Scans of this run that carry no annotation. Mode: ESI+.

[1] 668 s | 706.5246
{"mz": [117.0988,186.1348,233.1919,371.2595,380.7657,389.2743,409.2872,409.7878,438.3112,447.3199,467.3405,496.3554,554.3982,563.4089,583.4219,621.4538,679.4992,686.8384,687.1744,687.5072,704.9745,706.5252],
 "h": [2,2,2,2,2,2,2,1,3,2,2,2,2,2,2,2,2,4,6,5,1,100]}

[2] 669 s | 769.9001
{"mz": [158.9730,226.9644,330.2232,405.2708,431.3006,453.3128,453.8396,467.8314,473.3313,490.3355,504.3504,562.3984,720.8635,721.2007,721.5358,721.8677,722.2098,722.5331,734.8046,737.5425,750.2244,769.9005],
 "h": [4,4,3,5,3,3,3,3,3,3,3,3,11,21,17,8,4,3,4,4,4,100]}

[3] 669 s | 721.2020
{"mz": [117.0987,233.1873,351.2404,380.2654,389.2723,402.2837,409.2938,409.7908,431.3052,431.8008,438.3132,447.3204,460.3275,489.3476,496.3590,518.3719,554.8996,563.4090,621.4568,665.4800,679.4978,721.2027],
 "h": [1,1,1,1,2,1,1,1,2,1,2,1,1,1,2,1,1,1,1,2,1,100]}

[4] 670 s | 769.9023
{"mz": [115.0815,179.1288,388.2694,417.2824,467.3374,504.3510,511.3694,533.3821,583.4374,665.4828,706.1910,706.5220,706.8546,711.0205,720.8678,721.2035,721.5372,721.8677,722.2095,722.5562,733.2652,769.9023],
 "h": [3,2,2,3,2,2,2,3,2,2,3,2,2,2,7,13,13,9,5,2,2,100]}

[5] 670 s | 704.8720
{"mz": [117.0964,215.1562,313.2144,351.2422,371.2617,380.2688,389.2746,409.2932,409.7903,438.3145,438.8111,447.3182,467.3343,467.8397,496.8569,505.3642,563.4123,621.4623,679.5029,680.5065,701.8453,702.1909],
 "h": [71,64,84,42,47,60,70,68,78,94,61,91,76,49,59,100,59,53,89,43,53,61]}

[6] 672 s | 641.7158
{"mz": [89.0682,163.0056,329.1180,337.2448,373.2578,380.2686,393.2769,437.2155,446.3229,449.3028,468.3256,477.3495,490.8319,540.8893,547.3885,549.3741,553.9125,554.9049,584.4299,638.6421,639.4344,641.7128],
 "h": [10,10,10,13,15,10,11,10,16,9,14,10,12,11,13,10,10,13,10,10,13,100]}

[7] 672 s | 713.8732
{"mz": [117.0970,157.1106,175.1408,299.2072,373.2591,375.2563,402.2855,403.2825,431.3056,438.3152,438.8093,447.3232,460.3250,467.3402,489.8453,496.3579,496.8608,711.0084,711.2593,711.4617,711.5166,711.7632],
 "h": [32,33,30,29,46,34,43,28,32,48,34,60,65,51,37,40,30,55,63,36,100,32]}

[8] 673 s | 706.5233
{"mz": [186.1330,342.2392,351.2437,371.2603,380.2671,409.2904,409.7904,438.3130,438.8139,447.3202,448.3221,467.3336,496.3586,496.8587,505.3612,525.3810,563.4066,583.4274,621.4511,679.4966,680.5001,706.5235],
 "h": [1,1,1,1,1,3,1,2,1,1,1,2,2,1,1,1,1,1,1,1,1,100]}

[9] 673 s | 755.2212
{"mz": [115.0819,117.1046,332.2296,467.3362,511.3584,621.4495,679.4901,700.2348,706.1892,706.5194,706.8539,707.1937,707.5197,707.8523,709.4884,711.5187,723.2628,735.5542,736.2066,736.5468,752.8985,755.2228],
 "h": [5,3,3,5,3,5,7,4,14,32,20,7,3,4,3,3,3,8,5,3,4,100]}

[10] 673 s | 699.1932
{"mz": [313.2158,351.2430,371.2586,380.2652,380.7693,389.2704,409.2886,409.7889,429.3051,437.3033,438.3107,438.8137,447.3170,467.3331,467.8372,496.3550,496.8588,505.3609,525.3776,525.8863,554.9067,563.4118],
 "h": [48,58,37,55,42,79,96,44,42,37,100,44,99,72,50,88,80,45,78,55,38,41]}

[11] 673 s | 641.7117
{"mz": [163.0091,172.1161,293.1814,327.2486,372.9234,375.1919,402.2856,430.2959,467.3328,490.3408,504.8427,511.8912,533.3779,539.8666,546.3946,598.1572,598.4294,605.2084,625.9384,639.4391,639.5552,641.7149],
 "h": [8,7,8,12,10,8,11,8,11,7,7,7,10,8,8,7,8,9,7,9,8,100]}

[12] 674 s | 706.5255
{"mz": [175.1438,313.2166,371.2625,380.2661,389.2751,409.2902,438.3132,438.8163,447.3186,467.3355,496.3563,496.8618,497.3660,505.3637,525.3795,554.9060,563.4096,583.4262,621.4557,679.4973,680.5027,706.5255],
 "h": [1,1,1,1,2,2,2,1,2,2,1,1,1,1,1,1,1,1,1,1,1,100]}

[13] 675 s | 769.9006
{"mz": [117.0980,165.1121,347.2196,388.2706,395.2802,424.2988,438.3050,447.3163,467.3333,475.3323,496.3575,504.3641,583.4258,620.4434,706.2018,706.5252,706.8837,720.8583,721.1983,721.5348,721.8770,769.9026],
 "h": [3,2,2,3,2,2,2,2,2,2,2,2,2,2,3,2,2,3,6,6,5,100]}

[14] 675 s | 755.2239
{"mz": [351.2618,395.2710,409.2939,409.7907,424.3019,438.3092,438.8174,447.3173,453.3170,467.8400,496.3568,511.3643,511.8690,569.9213,583.4123,689.2587,706.1898,706.5227,706.8563,707.1948,707.5308,755.2262],
 "h": [2,2,3,2,3,2,3,2,3,2,2,2,2,2,3,3,12,18,20,5,5,100]}

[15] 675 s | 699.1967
{"mz": [117.0971,175.1414,186.1342,313.2162,331.2296,351.2436,371.2638,380.2679,380.7673,389.2759,409.2925,409.7912,438.3110,438.8120,447.3199,467.3381,496.3579,496.8553,525.3765,525.8851,554.4044,621.4536],
 "h": [40,45,38,53,35,45,49,67,73,84,74,64,100,84,58,74,55,52,44,71,48,34]}

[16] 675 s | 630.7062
{"mz": [108.0919,158.9752,221.0235,289.0125,309.1087,353.2542,367.2364,373.2390,373.7653,374.2459,393.1623,403.7775,439.3038,446.9795,482.8552,510.3686,527.3585,563.4085,593.9212,600.8745,627.1987,630.7084],
 "h": [10,16,14,9,9,10,10,10,15,10,9,10,10,11,13,10,9,9,10,12,10,100]}

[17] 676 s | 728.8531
{"mz": [255.0708,273.1803,642.2376,689.2383,689.4920,700.7346,705.9911,706.0476,706.1870,706.5231,706.8583,707.1929,707.3666,707.5269,707.7301,707.8643,725.2106,725.5284,725.8685,726.2012,726.5307,726.8621],
 "h": [4,4,3,6,3,3,3,5,74,100,68,27,5,6,3,9,5,4,4,6,5,5]}

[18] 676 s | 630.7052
{"mz": [102.0743,108.0896,153.0224,158.9709,273.1988,329.2609,337.2271,347.2190,366.7528,382.9211,388.2496,397.2579,457.1737,459.3143,459.8087,487.3466,490.8639,547.8733,599.9380,626.8539,626.9332,630.7046],
 "h": [21,19,19,24,16,22,22,24,16,17,22,19,16,19,17,18,16,16,16,18,18,100]}

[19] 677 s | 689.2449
{"mz": [157.1319,172.1239,175.1425,363.2169,387.9207,388.2770,389.2706,417.7898,506.3649,511.8549,570.4033,621.4730,647.8268,653.5165,675.9606,685.7230,686.8384,686.9834,687.1721,687.5061,687.5952,689.2440],
 "h": [17,11,13,19,11,18,13,14,11,16,12,13,15,13,12,12,50,12,86,42,12,100]}

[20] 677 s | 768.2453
{"mz": [175.1431,233.1880,388.2674,389.2697,409.2842,409.7902,438.8412,475.3311,521.3597,533.3836,562.4016,563.4128,679.5079,695.4919,720.8649,721.2000,721.5321,721.8712,722.1952,723.5287,753.5316,764.8977],
 "h": [20,20,20,33,19,19,22,25,21,20,35,29,20,22,100,50,52,38,21,22,20,20]}

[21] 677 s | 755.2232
{"mz": [337.2216,361.2362,395.2758,409.2901,424.2990,447.3140,453.3165,453.8293,467.3315,467.8379,482.3358,540.8983,621.4412,706.1888,706.5198,706.8568,707.1838,707.5273,707.8593,709.5015,737.5617,755.2231],
 "h": [1,1,1,1,1,1,2,2,2,2,2,2,2,7,8,8,4,2,2,1,2,100]}

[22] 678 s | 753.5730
{"mz": [172.1131,395.2713,409.2901,409.7892,419.2851,424.7938,438.3102,438.8219,447.3189,460.8365,467.3388,706.1862,706.5232,706.6351,706.8575,707.1854,707.5225,709.5101,711.5115,749.3618,750.2273,750.5457],
 "h": [8,8,11,8,12,8,7,10,8,8,9,91,100,8,73,43,12,10,9,8,8,11]}

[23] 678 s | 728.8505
{"mz": [221.0139,689.0384,689.4871,706.1887,706.3821,706.4482,706.5216,706.6499,706.7877,706.8571,707.1893,707.2778,707.5261,707.8744,724.8569,725.1952,725.5316,725.8014,725.8688,726.2007,726.5381,726.8571],
 "h": [4,5,6,55,4,7,100,4,6,50,20,5,13,5,5,4,17,4,23,6,10,6]}

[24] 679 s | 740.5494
{"mz": [158.9757,175.1417,213.0493,351.2458,373.2581,380.2755,409.2958,438.3141,460.3328,461.3329,467.8375,496.8644,547.3955,547.8943,563.3994,621.4502,679.4846,720.8609,721.2042,721.5400,737.5328,740.5486],
 "h": [2,4,2,3,3,3,3,3,4,3,3,5,3,4,2,2,3,2,4,3,3,100]}

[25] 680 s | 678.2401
{"mz": [173.1117,175.0106,307.2208,309.1298,316.2178,372.2604,377.2519,396.2946,419.2866,454.3049,482.3314,511.3484,511.8520,512.3489,519.3702,539.8818,540.3943,628.9527,635.1201,644.4259,675.5540,678.2395],
 "h": [11,8,8,9,8,8,14,9,8,15,8,8,13,12,13,9,9,9,8,10,9,100]}

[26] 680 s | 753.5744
{"mz": [117.0973,186.1352,409.2898,410.3038,419.2878,424.2956,438.3129,438.8183,467.3368,467.8326,482.3418,482.8459,483.3536,505.3691,622.4483,706.1888,706.5242,706.8582,707.1896,707.5201,737.5419,750.5571],
 "h": [12,11,9,8,13,11,16,10,11,11,15,18,9,11,9,67,100,50,23,19,8,9]}

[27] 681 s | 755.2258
{"mz": [117.0965,409.2896,419.2875,424.2987,438.3148,453.8175,467.3374,477.3310,482.3474,483.8432,496.3615,511.3588,563.4072,569.9178,598.4369,706.1966,706.5218,706.8533,707.1943,707.5189,737.5396,755.2260],
 "h": [2,1,2,2,1,1,1,2,1,1,1,1,1,1,1,3,7,8,4,2,1,100]}

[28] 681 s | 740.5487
{"mz": [179.1222,351.2431,380.7620,402.2812,409.2937,433.3006,438.3095,460.3316,467.3372,489.3538,496.3603,496.8720,505.3648,546.3781,554.3993,563.4189,621.4517,721.1920,723.5299,724.8375,736.7791,740.5500],
 "h": [2,2,2,3,4,2,3,3,2,2,4,2,2,3,2,2,2,2,2,2,2,100]}

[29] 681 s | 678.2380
{"mz": [99.0701,99.0899,133.0944,266.9886,349.2009,383.2490,405.2891,408.3044,426.2856,431.3132,433.2982,482.3532,495.9080,497.8489,509.3454,533.3873,563.4136,598.4280,641.7154,645.2051,675.5088,678.2369],
 "h": [7,14,10,7,7,7,8,8,7,7,7,8,7,11,7,8,7,10,7,7,8,100]}

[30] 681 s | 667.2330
{"mz": [151.0900,158.9732,226.9652,359.2453,429.9754,437.8059,446.3119,454.3271,469.3523,475.3246,487.8659,489.0038,497.6981,511.8745,518.6842,540.3880,555.9263,640.6683,663.7173,663.8654,664.8287,667.2329],
 "h": [8,16,10,9,8,7,13,9,7,7,7,7,8,8,7,10,8,7,14,7,12,100]}

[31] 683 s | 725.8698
{"mz": [175.1433,221.0202,380.2733,389.2749,390.2731,409.2940,438.3172,439.8136,447.3140,466.3203,467.3317,496.3607,554.9063,612.4389,689.4887,698.6987,706.1882,706.5170,706.8546,707.1866,722.0381,725.8709],
 "h": [3,3,7,4,3,4,6,4,4,4,8,7,4,3,3,3,20,19,14,8,3,100]}

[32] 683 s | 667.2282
{"mz": [151.1027,157.1317,158.9744,177.1210,387.1193,432.4507,432.7969,439.2999,467.3371,469.3075,474.0655,505.3519,541.3796,550.3323,599.4271,635.4568,637.4496,662.9567,663.2126,663.9859,664.4773,667.2325],
 "h": [6,6,16,6,6,6,8,8,11,6,6,8,7,6,9,7,7,8,6,6,6,100]}

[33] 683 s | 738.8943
{"mz": [117.0980,175.1423,331.2256,371.7603,373.2563,375.2570,380.2641,380.7675,389.2709,409.2905,438.3109,438.8111,460.3322,467.8329,496.3592,525.3798,665.4820,679.4947,736.5235,736.7697,737.0305,737.2809],
 "h": [100,39,41,37,37,41,46,39,58,70,76,37,66,36,42,43,42,38,44,79,65,91]}

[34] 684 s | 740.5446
{"mz": [99.0834,351.2425,375.2532,380.2655,387.2464,389.2718,402.2787,402.7770,409.2874,409.7882,433.3002,438.3101,447.3159,460.3243,467.3344,489.3430,491.3413,496.3578,547.3893,737.0150,737.5273,740.5449],
 "h": [1,1,1,2,1,1,1,1,2,2,2,1,1,3,1,2,2,2,2,2,2,100]}

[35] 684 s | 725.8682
{"mz": [117.0965,175.1416,313.2099,351.2429,409.2852,409.7939,438.8093,447.3122,467.3280,467.8279,496.3513,496.8482,505.3664,525.3721,554.4028,563.3952,679.4890,706.1853,706.5209,706.8535,722.5370,725.8675],
 "h": [3,3,3,3,3,4,4,5,4,5,3,3,3,3,4,3,3,12,6,4,3,100]}

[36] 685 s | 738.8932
{"mz": [117.0969,179.1250,313.2137,380.2635,389.2757,402.2827,431.3060,433.2957,460.3260,460.8255,466.8335,467.3313,496.3609,518.3685,576.4105,621.4555,679.4915,736.5250,736.7781,736.8694,737.0292,737.2750],
 "h": [55,47,41,66,42,44,56,50,45,41,38,100,41,43,45,65,41,50,93,56,74,50]}

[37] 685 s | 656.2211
{"mz": [327.1031,344.2349,369.2458,379.2525,405.2588,410.2604,475.3307,475.8235,482.8419,487.3451,489.3599,490.3485,496.8561,497.3538,504.3504,517.1113,526.3610,606.9341,613.4275,645.1105,652.1684,656.2204],
 "h": [12,10,10,11,13,11,12,10,10,12,11,10,11,10,12,10,15,11,12,12,10,100]}

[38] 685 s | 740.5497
{"mz": [175.1438,233.1851,373.2563,375.2552,380.2773,431.2996,438.3152,447.3169,466.3469,467.3372,489.8633,491.3570,496.3599,503.3533,505.3694,518.3757,547.3904,547.8981,583.4166,679.4957,723.5302,740.5493],
 "h": [1,1,1,1,1,1,1,1,1,2,2,1,2,1,2,2,1,1,1,1,1,100]}

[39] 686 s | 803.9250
{"mz": [186.1360,191.1407,285.1805,333.2025,409.3055,439.2924,460.8167,525.3824,555.8885,563.4064,584.4159,649.4492,706.8413,736.7656,740.5629,741.2194,754.8887,755.2244,755.5497,755.5942,756.2130,803.9258],
 "h": [8,5,5,6,9,6,5,5,6,5,5,5,5,8,6,6,6,12,6,6,5,100]}

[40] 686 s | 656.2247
{"mz": [148.9928,251.7379,357.9181,388.2671,391.9339,395.2982,396.2672,402.2893,424.3001,466.3512,475.8265,546.0479,551.3784,557.3901,561.4008,635.4377,651.9594,652.7363,652.9821,653.2087,653.4766,656.2258],
 "h": [15,11,10,10,10,11,10,16,12,11,14,11,13,10,12,16,13,20,11,10,12,100]}

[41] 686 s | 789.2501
{"mz": [186.1419,233.8306,409.3001,419.3611,460.3304,467.3283,475.8466,524.3686,584.4496,591.9324,649.4644,665.4855,725.5192,738.8892,740.2072,740.5460,740.6348,740.8850,741.2177,741.5517,782.6320,789.2513],
 "h": [4,4,4,4,5,4,6,5,4,4,4,5,4,4,12,18,6,24,9,5,4,100]}

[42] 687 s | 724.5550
{"mz": [186.1334,248.1738,313.2170,351.2458,371.2595,380.2705,389.2763,409.2909,438.3158,438.8175,447.3198,467.3364,467.8322,496.3581,496.8585,505.3634,525.8827,554.4088,563.4095,621.4531,679.4968,721.5367],
 "h": [57,44,41,44,38,72,45,100,68,43,75,84,38,66,50,87,43,54,62,59,56,39]}

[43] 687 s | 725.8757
{"mz": [186.1365,215.1573,351.2463,389.2773,409.2920,409.7990,438.3195,438.8219,447.3219,448.3236,466.3361,466.8307,467.3350,467.8396,496.3576,505.3663,525.3831,554.4073,563.4080,621.4547,679.5075,725.8764],
 "h": [2,1,2,1,1,1,3,1,2,1,1,1,3,2,3,2,2,1,1,2,2,100]}

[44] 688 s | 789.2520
{"mz": [115.0827,158.9750,331.2340,467.8438,475.3393,475.8257,496.3555,564.4142,570.8726,591.9200,620.4423,725.5352,725.8701,737.5533,740.2112,740.5522,740.8876,741.2217,741.5454,741.8873,749.4958,789.2515],
 "h": [3,4,4,3,3,4,7,4,3,4,4,6,5,4,16,26,23,9,8,6,3,100]}

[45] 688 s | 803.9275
{"mz": [97.0761,216.1489,223.1522,253.9041,301.1959,352.2367,438.3113,447.3129,468.3297,496.8551,526.3597,546.8911,576.4093,725.5284,726.2084,726.5470,737.5522,740.2721,740.5519,755.2146,756.5724,803.9312],
 "h": [5,5,5,5,5,6,6,6,6,5,7,5,5,7,10,7,7,5,5,6,5,100]}

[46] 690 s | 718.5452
{"mz": [186.1337,233.1845,331.2312,351.2473,371.2615,371.7649,380.2685,380.7704,389.2766,409.2881,409.7966,438.3160,439.3294,447.3177,467.3357,467.8435,496.3603,505.3670,525.3795,525.8834,554.4086,714.7710],
 "h": [46,32,35,32,27,32,100,26,55,54,30,78,27,48,58,27,36,30,49,27,43,33]}

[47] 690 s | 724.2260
{"mz": [157.1342,175.1456,331.2303,351.2493,380.2702,381.2759,389.2762,409.2933,409.7934,438.3178,438.8165,447.3189,467.3360,467.8417,496.3605,503.3472,505.3659,525.3781,525.8895,563.4124,621.4537,679.5042],
 "h": [33,30,34,33,39,27,40,35,40,70,49,71,100,34,74,32,44,40,48,39,28,57]}

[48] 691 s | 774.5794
{"mz": [373.2668,424.2928,429.3165,453.3050,467.3366,511.8804,525.8840,554.4108,706.5311,725.5394,725.8743,726.2085,726.5433,726.8823,727.5364,737.5677,754.4256,755.2220,757.5303,769.8127,773.0361,774.5776],
 "h": [4,4,4,5,5,6,4,5,4,22,35,26,20,4,4,4,4,4,4,4,4,100]}

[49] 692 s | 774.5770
{"mz": [215.1568,343.2328,395.2749,395.7751,409.2940,419.2971,420.2924,438.8161,467.8345,482.3423,505.3695,525.8779,725.5372,725.6303,725.8747,726.2126,726.5397,726.8831,727.2235,754.9169,768.7341,774.5805],
 "h": [4,4,3,3,3,3,3,3,3,5,3,4,17,4,27,25,6,8,3,3,3,100]}

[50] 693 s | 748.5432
{"mz": [236.0593,368.7043,389.2742,447.9542,473.9102,634.4932,701.5043,706.5275,712.5629,720.7054,725.3958,725.5396,725.8805,726.2108,726.5428,726.8730,727.1302,727.2167,727.5555,736.2985,744.8840,745.2224],
 "h": [5,5,8,5,8,7,5,6,5,6,5,100,80,64,35,21,5,5,11,5,13,9]}

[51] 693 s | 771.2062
{"mz": [91.9855,158.9728,197.1272,409.2959,438.8202,447.3240,453.8163,467.3298,496.8660,511.3792,511.8705,535.3799,540.3847,670.9949,725.5421,725.8768,726.2119,726.5443,726.8804,727.2277,769.2311,769.5690],
 "h": [7,9,10,9,7,7,10,9,11,7,8,8,7,9,100,90,69,45,16,9,13,7]}

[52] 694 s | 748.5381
{"mz": [524.0385,527.3887,537.7755,545.3953,681.8188,704.2701,725.1564,725.5410,725.6307,725.7032,725.8782,725.9777,726.0557,726.2133,726.5449,726.8752,727.2219,729.0283,744.8903,745.2225,745.5488,746.2151],
 "h": [5,5,5,5,5,6,5,69,9,6,100,9,6,78,28,18,12,5,15,7,7,5]}

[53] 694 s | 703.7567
{"mz": [133.0929,177.1244,224.1661,239.1418,297.9582,397.7344,403.7836,409.2943,412.2969,511.3643,650.4807,667.2374,667.7363,670.4979,671.2136,671.9966,686.9363,692.7426,701.5070,701.7347,701.8636,703.7576],
 "h": [19,16,17,18,19,16,16,18,16,18,20,19,21,24,16,16,18,18,32,18,26,100]}

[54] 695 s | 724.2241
{"mz": [117.0980,175.1435,331.2302,351.2487,380.2708,389.2749,409.2935,438.3162,438.8157,467.3387,467.8419,496.3594,496.8612,505.3665,525.3831,525.8826,554.4064,554.9079,563.4139,583.4249,621.4581,679.5014],
 "h": [75,64,47,56,62,60,87,89,45,100,55,70,42,45,49,62,47,43,44,44,58,79]}

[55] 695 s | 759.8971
{"mz": [108.0903,148.9997,186.1366,195.1530,215.1621,374.2707,400.7849,421.0415,467.3450,490.3695,496.8578,505.3600,518.9127,577.3602,623.4234,665.4638,723.5275,740.2186,740.5524,740.8827,756.2339,759.9017],
 "h": [7,6,6,8,6,8,7,6,7,6,10,7,7,7,8,8,10,14,10,15,6,100]}

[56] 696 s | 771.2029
{"mz": [226.9653,313.2178,322.7202,362.2496,409.2912,424.2980,438.3091,467.3354,467.8474,482.3495,482.8477,496.8757,540.3879,583.4283,725.5398,725.8754,725.9975,726.2118,726.5499,726.8750,737.5503,745.5522],
 "h": [8,9,9,10,13,8,9,10,10,14,12,9,12,10,73,86,9,100,35,14,9,13]}

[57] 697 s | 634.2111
{"mz": [108.0926,133.0931,147.1158,158.9741,163.0097,291.2503,301.2379,367.2512,380.7685,396.2722,424.2975,433.3011,494.0225,496.8700,505.3588,508.3799,515.9925,545.3961,554.9131,601.6585,631.4860,634.2180],
 "h": [10,10,10,20,9,10,9,9,10,17,13,9,12,10,13,9,11,11,12,11,14,100]}

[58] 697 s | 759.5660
{"mz": [115.0838,117.0988,277.1996,313.2221,322.7281,371.2685,401.2812,438.8117,460.3398,489.3506,496.8617,525.8840,548.3528,597.4333,693.2355,711.8941,715.0247,719.0302,728.0353,740.2213,740.5554,759.5668],
 "h": [7,5,4,5,5,6,5,6,4,8,6,5,4,4,5,4,5,5,5,10,10,100]}

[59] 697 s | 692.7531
{"mz": [115.0829,118.1031,361.2451,391.2634,417.2939,422.2957,435.9762,459.9918,487.3627,511.3876,513.0388,528.6640,534.3767,536.3895,539.4511,540.3959,542.7205,584.4192,614.7684,656.9777,689.3989,692.7537],
 "h": [12,12,23,14,12,12,13,12,15,13,12,13,16,18,12,12,14,13,13,15,12,100]}

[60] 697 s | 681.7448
{"mz": [132.9968,147.0555,316.1973,345.2620,350.2515,412.2935,426.6947,469.3251,518.3751,539.3818,541.8594,562.9170,567.3689,644.7295,645.7192,657.5026,667.9891,678.2479,678.4169,678.4861,678.7281,681.7454],
 "h": [17,18,16,16,16,17,19,18,20,15,16,17,22,19,15,19,15,15,16,16,16,100]}

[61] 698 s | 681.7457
{"mz": [216.1515,234.0867,330.2201,343.2578,344.7067,363.9053,374.2563,405.2586,410.7841,441.3044,463.3308,468.3283,494.3305,496.8633,504.3454,508.7058,565.3945,645.2170,666.2159,667.1442,677.7443,681.7462],
 "h": [8,8,11,12,8,9,8,8,8,11,8,12,8,10,8,8,11,9,8,9,9,100]}

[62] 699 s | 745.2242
{"mz": [231.0036,251.1964,322.7344,389.2737,462.3044,525.3657,539.0296,561.3883,563.4167,623.4678,679.5006,704.0002,724.5349,725.5420,725.8736,726.2195,726.5409,726.7845,728.5377,741.2198,741.9005,745.2234],
 "h": [6,6,6,7,6,5,5,5,7,6,6,6,6,39,42,25,11,6,6,6,7,100]}

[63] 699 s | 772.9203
{"mz": [313.2164,342.2456,351.7531,424.3081,447.3210,467.3357,482.3392,489.3603,496.8564,506.3716,511.3635,547.9092,725.2085,725.4820,725.5407,725.8711,726.2073,726.2990,726.3868,726.5422,726.8698,727.2111],
 "h": [18,18,17,16,14,14,20,17,16,15,14,15,19,19,98,90,100,15,16,26,34,18]}

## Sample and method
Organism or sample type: Mus musculus
Instrument: maXis
Sample: treatment: pHMO in drinking water; method: C18 reverse phase, positive ESI LC-MS/MS; time: day after treatment: d8; treatment stage: Post-treatment; material: feces
MassIVE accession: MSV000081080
